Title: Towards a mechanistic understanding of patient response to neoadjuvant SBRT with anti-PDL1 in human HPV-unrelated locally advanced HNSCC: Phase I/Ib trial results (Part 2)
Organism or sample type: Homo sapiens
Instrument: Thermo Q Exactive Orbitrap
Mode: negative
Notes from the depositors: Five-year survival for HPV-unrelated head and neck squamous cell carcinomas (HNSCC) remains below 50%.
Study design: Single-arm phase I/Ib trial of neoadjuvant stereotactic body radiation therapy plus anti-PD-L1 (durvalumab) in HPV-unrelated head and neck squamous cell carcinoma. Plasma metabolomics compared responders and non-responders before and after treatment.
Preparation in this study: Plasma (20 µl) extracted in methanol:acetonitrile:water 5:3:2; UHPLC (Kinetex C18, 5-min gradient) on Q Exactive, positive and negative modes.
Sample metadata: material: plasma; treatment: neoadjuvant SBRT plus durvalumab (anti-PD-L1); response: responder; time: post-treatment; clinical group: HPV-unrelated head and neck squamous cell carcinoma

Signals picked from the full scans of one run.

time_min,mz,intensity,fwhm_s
0.69,171.065,6.8e4,1
0.69,130.943,1.8e5,4
0.69,906.693,1.6e5,2
0.69,171.102,8.0e4,1
0.71,726.964,2.0e5,3
0.71,687.007,1.6e5,3
0.71,374.014,1.5e5,5
0.71,524.959,1.2e5,3
0.71,619.020,1.2e5,2
0.71,187.006,1.0e5,4
0.71,808.967,9.7e4,3
0.71,322.932,8.4e4,3
0.71,538.975,8.1e4,3
0.71,645.963,8.0e4,3
0.71,388.984,7.2e4,5
0.71,606.962,7.1e4,3
0.71,606.900,6.5e4,3
0.71,534.963,6.4e4,2
0.71,688.904,6.0e4,2
0.71,674.950,5.4e4,3
0.71,388.031,5.1e4,3
0.71,688.965,4.9e4,3
0.71,620.978,4.5e4,2
0.71,876.953,4.4e4,3
0.71,836.998,4.2e4,2
0.71,320.997,4.1e4,3
0.71,580.960,3.8e4,2
0.71,752.942,3.7e4,2
0.71,512.972,3.6e4,2
0.71,362.981,3.4e4,3
0.71,648.947,3.4e4,3
0.71,930.924,3.0e4,2
0.71,268.960,3.0e4,2
0.71,172.940,2.7e4,5
0.72,213.085,1.5e5,6
0.72,91.029,1.4e5,12
0.72,442.956,1.3e5,3
0.72,374.969,1.1e5,4
0.72,156.990,1.0e5,5
0.72,578.931,9.2e4,3
0.72,292.966,8.5e4,5
0.72,634.932,7.4e4,2
0.72,278.950,6.6e4,5
0.72,306.981,5.9e4,3
0.72,404.935,5.2e4,3
0.72,85.039,4.9e4,9
0.72,701.023,4.3e4,3
0.72,150.066,4.0e4,3
0.72,702.919,3.9e4,2
0.72,121.039,3.7e4,6
0.72,227.101,3.6e4,4
0.72,307.958,3.5e4,7
0.72,296.008,2.9e4,3
0.72,148.050,2.9e4,6
0.72,670.939,2.7e4,3
0.72,740.979,1.2e5,3
0.72,510.944,1.1e5,3
0.72,346.937,1.0e5,5
0.72,538.913,9.4e4,3
0.72,456.972,7.6e4,3
0.72,173.103,7.6e4,12
0.72,660.934,6.7e4,3
0.72,754.995,6.7e4,3
0.72,306.961,6.6e4,10
0.72,862.938,6.2e4,3
0.72,822.983,4.8e4,3
0.72,470.987,4.1e4,3
0.72,674.887,3.6e4,3
0.72,308.956,3.2e4,3
0.72,158.938,3.0e4,2
0.72,486.938,2.7e4,3
0.72,307.002,2.4e4,2
0.72,608.897,2.2e4,3
0.73,520.910,1.8e5,4
0.73,698.932,1.8e5,3
0.73,684.916,1.8e5,3
0.73,712.948,1.7e5,3
0.73,427.986,1.4e5,4
0.73,360.953,1.3e5,3
0.73,766.921,1.3e5,3
0.73,780.936,1.2e5,3
0.73,794.951,1.0e5,3
0.73,428.940,9.6e4,4
0.73,752.904,9.5e4,3
0.73,142.974,8.9e4,7
0.73,482.912,8.9e4,4
0.73,564.915,8.7e4,3
0.73,199.069,8.7e4,6
0.73,592.947,8.1e4,3
0.73,524.897,7.7e4,5
0.73,332.922,7.6e4,5
0.73,646.919,6.8e4,3
0.73,620.915,6.8e4,3
0.73,442.894,6.7e4,4
0.73,550.900,6.6e4,4
0.73,308.916,6.3e4,5
0.73,848.922,6.1e4,2
0.73,456.018,5.9e4,3
0.73,271.070,5.7e4,3
0.73,400.909,5.6e4,4
